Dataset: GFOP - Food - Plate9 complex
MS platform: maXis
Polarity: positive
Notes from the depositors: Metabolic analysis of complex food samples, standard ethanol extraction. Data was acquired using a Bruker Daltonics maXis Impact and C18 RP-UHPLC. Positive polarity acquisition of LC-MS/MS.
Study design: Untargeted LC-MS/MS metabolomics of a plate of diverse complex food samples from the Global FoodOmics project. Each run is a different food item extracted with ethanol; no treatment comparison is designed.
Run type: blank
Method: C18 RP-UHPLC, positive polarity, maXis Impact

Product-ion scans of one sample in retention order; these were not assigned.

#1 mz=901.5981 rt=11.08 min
LOW ABUNDANCE (0-15%): 87.0453, 200.1235, 417.2462, 475.2903, 533.3305, 649.4031, 707.4523, 708.4633, 823.5572, 899.1267, 899.6199, 899.7458. ABUNDANT (50-100%): 901.5934.

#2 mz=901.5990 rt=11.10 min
LOW ABUNDANCE (0-15%): 99.0827, 200.1201, 233.1718, 417.2456, 475.2842, 533.3314, 591.3705, 649.4041, 650.4001, 707.4598, 708.4603, 765.4856, 881.5847. ABUNDANT (50-100%): 901.5957.

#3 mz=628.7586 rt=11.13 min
LOW ABUNDANCE (0-15%): 313.1969, 409.2623. ABUNDANT (50-100%): 628.7573.

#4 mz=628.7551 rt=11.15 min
LOW ABUNDANCE (0-15%): 313.1971, 380.2380, 389.2511, 447.2907, 505.3383, 563.3754. ABUNDANT (50-100%): 628.7601.

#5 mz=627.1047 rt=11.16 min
LESS ABUNDANT (15-50%): 380.2452, 389.2577, 447.2972, 467.3018, 624.3809, 625.0352, 625.3801. ABUNDANT (50-100%): 624.0337.

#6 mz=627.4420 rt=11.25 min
LESS ABUNDANT (15-50%): 351.2346, 447.2899, 496.8375, 563.3690, 624.4091, 625.0344, 625.3137. ABUNDANT (50-100%): 624.0289.

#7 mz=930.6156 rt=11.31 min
LOW ABUNDANCE (0-15%): 99.0807, 157.1200, 200.1216, 203.1288, 533.3303, 591.3674, 649.4183, 707.4534, 759.6408, 760.6429, 765.4877, 928.1328, 928.6435. ABUNDANT (50-100%): 930.6198.

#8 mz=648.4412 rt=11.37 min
LOW ABUNDANCE (0-15%): 264.2683, 409.2644, 447.3009, 525.3500. ABUNDANT (50-100%): 648.4407.

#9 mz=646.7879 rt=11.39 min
LESS ABUNDANT (15-50%): 429.2815, 467.3024, 496.3122. ABUNDANT (50-100%): 389.2473, 409.2721, 438.2827, 447.3002.

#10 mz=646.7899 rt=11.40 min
ABUNDANT (50-100%): 264.2688, 389.2472, 409.2654, 438.7864, 447.2989, 452.2779, 467.3073, 505.3279, 525.3502, 563.3766.

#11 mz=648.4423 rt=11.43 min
LOW ABUNDANCE (0-15%): 264.2660, 282.2816, 331.2083, 337.0957, 380.2418, 409.2642, 447.2950, 467.3101, 496.3259, 505.3354, 621.4226, 632.4134. ABUNDANT (50-100%): 648.4402.

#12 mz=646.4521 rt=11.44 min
LESS ABUNDANT (15-50%): 264.2686, 380.2484, 438.2930, 467.8091, 525.3585, 622.4153. ABUNDANT (50-100%): 389.2515, 447.2940, 467.3074, 621.4193, 632.0925.

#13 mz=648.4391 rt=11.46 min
LOW ABUNDANCE (0-15%): 186.1233, 233.1737, 264.2718, 389.2512, 409.2586, 438.2843, 447.2912, 505.3372, 533.3350, 539.8450, 632.0923, 632.4233. ABUNDANT (50-100%): 648.4389.

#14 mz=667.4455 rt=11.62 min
LOW ABUNDANCE (0-15%): 438.2821, 475.2880, 646.9271, 651.7651. ABUNDANT (50-100%): 667.4492.

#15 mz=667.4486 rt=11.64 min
LOW ABUNDANCE (0-15%): 380.2412, 389.2516, 394.2356, 409.2673, 409.7711, 417.2445, 447.2905, 475.2880, 496.8198, 533.3329, 621.4119, 649.4257, 651.4362. ABUNDANT (50-100%): 667.4507.

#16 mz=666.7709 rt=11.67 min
LOW ABUNDANCE (0-15%): 371.2327, 380.2465, 409.2707, 417.2607, 438.2954, 447.2926, 452.2837, 481.2968, 506.3377, 510.8198, 525.3577, 539.8508, 563.3818, 568.3730, 651.4128. ABUNDANT (50-100%): 666.7680.

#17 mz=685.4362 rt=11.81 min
ABUNDANT (50-100%): 685.4352.

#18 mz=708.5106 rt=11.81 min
LOW ABUNDANCE (0-15%): 439.2029, 553.3350, 609.3967, 665.4603. LESS ABUNDANT (15-50%): 496.2680, 552.3307, 608.3928, 664.4561. ABUNDANT (50-100%): 495.2645, 551.3282, 607.3901, 663.4528.

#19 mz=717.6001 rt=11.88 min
LOW ABUNDANCE (0-15%): 461.3597, 517.4261. ABUNDANT (50-100%): 717.6000.

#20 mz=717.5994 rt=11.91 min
LOW ABUNDANCE (0-15%): 439.3811, 461.3574, 467.4120, 523.4739, 545.4558. ABUNDANT (50-100%): 717.5996.

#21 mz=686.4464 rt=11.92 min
LOW ABUNDANCE (0-15%): 394.2462, 423.2720, 447.2957, 475.3014, 476.2906, 510.3257, 591.3714, 683.4143, 684.4406. ABUNDANT (50-100%): 686.4464.

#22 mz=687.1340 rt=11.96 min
LOW ABUNDANCE (0-15%): 359.2066, 452.2935, 475.2964, 496.3315, 671.4485. ABUNDANT (50-100%): 685.4355, 687.1343.

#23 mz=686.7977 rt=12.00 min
LOW ABUNDANCE (0-15%): 380.2507, 389.2505, 409.2669, 438.2997, 447.2939, 473.8572, 564.3828, 683.4352. ABUNDANT (50-100%): 686.7993.

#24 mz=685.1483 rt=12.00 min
ABUNDANT (50-100%): 117.0932, 302.2135, 380.2522, 447.2928, 467.3083, 505.3366, 683.4479.

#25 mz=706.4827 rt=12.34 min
LOW ABUNDANCE (0-15%): 389.2535. ABUNDANT (50-100%): 706.4834.

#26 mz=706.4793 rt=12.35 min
LOW ABUNDANCE (0-15%): 380.2467, 438.2936, 447.2971. ABUNDANT (50-100%): 706.4821.

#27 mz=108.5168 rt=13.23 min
LESS ABUNDANT (15-50%): 87.0025, 88.0053, 90.9470, 96.0093, 101.9460, 106.0139. ABUNDANT (50-100%): 57.9360, 97.0079, 99.9488.
